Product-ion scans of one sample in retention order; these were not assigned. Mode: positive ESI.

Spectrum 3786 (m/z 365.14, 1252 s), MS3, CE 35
| m/z | rel. int. |
|---|---|
| 203.218 | 649 |
| 305.211 | 999 |
| 347.294 | 857 |

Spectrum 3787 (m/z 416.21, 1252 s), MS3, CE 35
| m/z | rel. int. |
|---|---|
| 146.767 | 42 |
| 170.172 | 127 |
| 182.049 | 117 |
| 198.961 | 483 |
| 201.184 | 68 |
| 209.830 | 62 |
| 216.153 | 999 |
| 269.958 | 439 |
| 313.369 | 99 |
| 331.351 | 70 |
| 357.262 | 78 |
| 369.005 | 81 |
| 381.303 | 775 |
| 398.277 | 160 |
| 399.389 | 163 |

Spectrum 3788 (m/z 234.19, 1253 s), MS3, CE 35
| m/z | rel. int. |
|---|---|
| 146.858 | 97 |
| 180.990 | 55 |
| 189.257 | 64 |
| 199.064 | 256 |
| 216.119 | 524 |
| 217.094 | 999 |

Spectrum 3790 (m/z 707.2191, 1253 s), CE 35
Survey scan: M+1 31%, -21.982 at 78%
| m/z | rel. int. |
|---|---|
| 365.250 | 999 |

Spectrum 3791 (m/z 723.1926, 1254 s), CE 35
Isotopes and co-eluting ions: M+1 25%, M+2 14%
| m/z | rel. int. |
|---|---|
| 381.369 | 389 |
| 537.940 | 270 |
| 555.095 | 217 |
| 602.955 | 397 |
| 623.393 | 999 |
| 642.667 | 970 |
| 713.335 | 346 |

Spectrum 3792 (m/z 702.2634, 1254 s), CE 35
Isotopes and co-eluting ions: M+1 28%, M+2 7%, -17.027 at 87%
| m/z | rel. int. |
|---|---|
| 274.724 | 487 |
| 460.687 | 677 |
| 667.118 | 709 |
| 670.573 | 999 |

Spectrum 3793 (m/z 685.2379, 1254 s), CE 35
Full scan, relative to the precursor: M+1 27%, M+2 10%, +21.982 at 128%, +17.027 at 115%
| m/z | rel. int. |
|---|---|
| 312.439 | 361 |
| 343.214 | 999 |
| 486.768 | 650 |

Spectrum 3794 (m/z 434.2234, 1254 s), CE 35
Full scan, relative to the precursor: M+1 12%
| m/z | rel. int. |
|---|---|
| 146.881 | 53 |
| 199.133 | 64 |
| 201.001 | 31 |
| 216.094 | 78 |
| 217.206 | 84 |
| 234.060 | 991 |
| 288.120 | 33 |
| 381.218 | 34 |
| 398.394 | 52 |
| 416.298 | 999 |
| 427.870 | 61 |

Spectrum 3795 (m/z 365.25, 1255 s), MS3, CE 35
| m/z | rel. int. |
|---|---|
| 151.178 | 50 |
| 192.478 | 135 |
| 202.942 | 298 |
| 245.172 | 132 |
| 305.060 | 985 |
| 335.241 | 76 |
| 347.265 | 999 |

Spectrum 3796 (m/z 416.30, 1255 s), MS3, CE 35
| m/z | rel. int. |
|---|---|
| 147.009 | 73 |
| 170.052 | 145 |
| 198.249 | 44 |
| 198.959 | 157 |
| 216.209 | 999 |
| 270.169 | 428 |
| 288.293 | 216 |
| 313.228 | 355 |
| 357.366 | 42 |
| 381.224 | 410 |
| 386.707 | 34 |
| 398.368 | 374 |
| 399.200 | 73 |

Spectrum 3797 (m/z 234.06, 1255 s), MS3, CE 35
| m/z | rel. int. |
|---|---|
| 147.021 | 142 |
| 188.925 | 39 |
| 199.153 | 87 |
| 216.026 | 328 |
| 217.129 | 999 |

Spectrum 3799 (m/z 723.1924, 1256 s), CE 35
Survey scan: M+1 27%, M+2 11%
| m/z | rel. int. |
|---|---|
| 381.155 | 999 |
| 455.178 | 69 |
| 469.471 | 328 |
| 549.208 | 257 |

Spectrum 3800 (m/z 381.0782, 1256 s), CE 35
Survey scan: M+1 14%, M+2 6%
| m/z | rel. int. |
|---|---|
| 179.060 | 999 |
| 357.285 | 737 |

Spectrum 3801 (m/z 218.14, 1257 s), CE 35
| m/z | rel. int. |
|---|---|
| 84.922 | 354 |
| 159.028 | 999 |

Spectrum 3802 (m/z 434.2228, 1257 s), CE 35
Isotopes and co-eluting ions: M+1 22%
| m/z | rel. int. |
|---|---|
| 147.058 | 58 |
| 181.225 | 32 |
| 215.990 | 118 |
| 217.045 | 95 |
| 234.184 | 626 |
| 288.190 | 62 |
| 336.325 | 81 |
| 352.746 | 57 |
| 397.943 | 113 |
| 416.311 | 999 |

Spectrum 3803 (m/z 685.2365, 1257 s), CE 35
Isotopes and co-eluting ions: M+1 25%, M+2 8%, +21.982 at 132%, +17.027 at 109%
| m/z | rel. int. |
|---|---|
| 345.464 | 360 |
| 355.737 | 149 |
| 566.209 | 732 |
| 659.032 | 999 |

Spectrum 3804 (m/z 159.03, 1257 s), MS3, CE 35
| m/z | rel. int. |
|---|---|
| 84.892 | 999 |
| 109.027 | 31 |

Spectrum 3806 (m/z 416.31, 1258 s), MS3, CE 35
| m/z | rel. int. |
|---|---|
| 107.583 | 123 |
| 146.744 | 208 |
| 169.982 | 457 |
| 198.964 | 848 |
| 201.045 | 212 |
| 216.069 | 926 |
| 252.842 | 222 |
| 256.135 | 615 |
| 268.235 | 999 |
| 270.038 | 373 |
| 313.229 | 127 |
| 357.373 | 73 |
| 370.364 | 184 |
| 378.189 | 134 |
| 381.112 | 994 |
| 398.437 | 956 |
| 399.498 | 463 |

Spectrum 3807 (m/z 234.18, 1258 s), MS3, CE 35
| m/z | rel. int. |
|---|---|
| 146.728 | 58 |
| 199.064 | 63 |
| 215.971 | 369 |
| 217.068 | 999 |

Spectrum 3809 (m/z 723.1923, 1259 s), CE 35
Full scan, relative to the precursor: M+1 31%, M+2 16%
| m/z | rel. int. |
|---|---|
| 313.235 | 183 |
| 381.300 | 999 |
| 674.010 | 417 |

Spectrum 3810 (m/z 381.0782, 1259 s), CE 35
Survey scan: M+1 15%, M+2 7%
| m/z | rel. int. |
|---|---|
| 129.992 | 407 |
| 271.156 | 569 |
| 291.341 | 268 |
| 311.778 | 668 |
| 315.227 | 244 |
| 363.187 | 669 |
| 366.918 | 306 |
| 374.824 | 999 |

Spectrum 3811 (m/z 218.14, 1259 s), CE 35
| m/z | rel. int. |
|---|---|
| 84.913 | 353 |
| 158.946 | 999 |

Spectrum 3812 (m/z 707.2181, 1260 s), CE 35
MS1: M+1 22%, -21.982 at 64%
| m/z | rel. int. |
|---|---|
| 365.184 | 999 |
| 366.266 | 420 |
| 469.973 | 46 |
| 536.518 | 69 |
| 537.647 | 36 |

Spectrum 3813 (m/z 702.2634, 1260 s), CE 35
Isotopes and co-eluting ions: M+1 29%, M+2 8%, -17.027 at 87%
| m/z | rel. int. |
|---|---|
| 420.886 | 240 |
| 587.359 | 550 |
| 684.978 | 999 |
| 686.870 | 269 |

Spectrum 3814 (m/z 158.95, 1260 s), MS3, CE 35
| m/z | rel. int. |
|---|---|
| 84.952 | 999 |

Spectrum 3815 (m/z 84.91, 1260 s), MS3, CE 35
| m/z | rel. int. |
|---|---|
| 56.881 | 999 |

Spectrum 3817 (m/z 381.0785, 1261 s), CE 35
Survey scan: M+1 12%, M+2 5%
| m/z | rel. int. |
|---|---|
| 260.999 | 139 |
| 283.063 | 87 |
| 285.230 | 106 |
| 316.049 | 360 |
| 335.689 | 59 |
| 363.255 | 884 |
| 364.019 | 375 |
| 365.767 | 999 |
| 371.861 | 120 |

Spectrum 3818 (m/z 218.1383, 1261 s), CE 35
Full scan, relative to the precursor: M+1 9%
| m/z | rel. int. |
|---|---|
| 84.871 | 320 |
| 158.964 | 999 |

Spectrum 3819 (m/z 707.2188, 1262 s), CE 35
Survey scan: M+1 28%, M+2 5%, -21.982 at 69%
| m/z | rel. int. |
|---|---|
| 247.011 | 42 |
| 365.251 | 999 |
| 366.344 | 690 |
| 377.163 | 49 |
| 689.302 | 50 |
| 690.718 | 59 |

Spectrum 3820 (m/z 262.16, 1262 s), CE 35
| m/z | rel. int. |
|---|---|
| 84.930 | 615 |
| 145.024 | 999 |
| 185.082 | 164 |
| 202.897 | 70 |
| 204.194 | 207 |
| 244.103 | 70 |
| 245.062 | 36 |
| 247.061 | 31 |

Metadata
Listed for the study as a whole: food metagenome, blank sample
MS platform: LTQ-FT (Thermo Fisher Scientific)
This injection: food: Yogurt; organism: food metagenome
Title: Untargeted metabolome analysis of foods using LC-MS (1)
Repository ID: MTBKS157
